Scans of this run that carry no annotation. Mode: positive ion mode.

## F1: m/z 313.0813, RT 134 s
105.0333	32
131.0020	14
149.0118	17
149.0595	100
150.0616	6
165.0550	4
167.0216	11
193.0368	5
221.0321	5
239.0404	4

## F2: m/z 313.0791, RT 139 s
105.0343	36
130.9999	14
149.0110	20
149.0592	100
150.0613	9
163.0303	3
165.0562	3
167.0231	11
175.0299	4
221.0365	5
239.0390	3

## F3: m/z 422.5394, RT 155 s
112.9906	14
131.0011	100
149.0103	53
151.0128	15
167.0224	41
291.0405	14
329.0618	10
347.0632	27

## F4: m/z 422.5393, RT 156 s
131.0006	91
134.9982	14
149.0111	100
167.0225	49
221.0315	21
291.0394	26
347.0606	30
393.9702	19

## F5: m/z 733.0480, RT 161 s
131.0019	25
149.0103	25
167.0225	20
376.7324	6
377.0166	44
386.0207	11
602.0283	18
622.0294	100
623.0294	17
644.0117	68

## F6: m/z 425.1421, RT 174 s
112.9932	9
123.0440	7
131.0020	19
149.0122	33
165.0562	9
167.0224	30
256.1498	8
274.1611	9
393.9717	7
425.1413	100

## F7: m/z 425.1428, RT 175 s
130.9998	44
149.0122	38
167.0225	17
256.1560	11
274.1619	13
307.9996	12
309.9526	9
393.9721	10
425.1407	100

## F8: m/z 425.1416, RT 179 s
131.0015	19
149.0111	15
167.0223	6
213.1278	7
425.1424	100

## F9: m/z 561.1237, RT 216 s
116.0694	3
163.0764	7
164.0779	3
165.0546	3
185.0419	2
204.0773	3
207.0692	3
207.1037	4
365.1162	3
399.0714	100
400.0734	19
401.0768	6

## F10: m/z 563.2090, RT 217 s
153.0551	4
185.0406	3
202.0516	3
203.0507	3
204.0722	5
317.0961	3
337.1105	5
343.0871	3
357.0992	5
365.1102	4
399.0727	16
400.0748	6
401.1605	3
563.2100	100

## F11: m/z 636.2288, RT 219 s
116.0718	3
147.0425	3
165.0571	4
181.0493	3
207.0641	48
208.0683	4
317.1067	3
341.1111	4
343.0843	3
359.1131	100
360.1163	26
361.1186	5
521.1641	9

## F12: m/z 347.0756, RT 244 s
86.0983	4
137.0577	4
153.0155	15
158.0975	5
159.0972	5
159.1122	5
230.0547	5
258.0511	24
259.0599	12
284.0320	4
285.0421	8
286.0477	23
287.0544	35
288.0606	6
289.0318	5
291.0876	5
303.0508	9
314.0380	7
315.0508	18
331.0435	16
332.0521	14
347.0756	100

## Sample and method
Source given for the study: food metagenome
Mass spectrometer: maXis
Material: Lorimar 2013 Grenache, Syrah, 13.5% AV
Method: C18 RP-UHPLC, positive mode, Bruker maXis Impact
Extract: ethanol extraction
Beverage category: syrah, red
Study: GFOP beverage
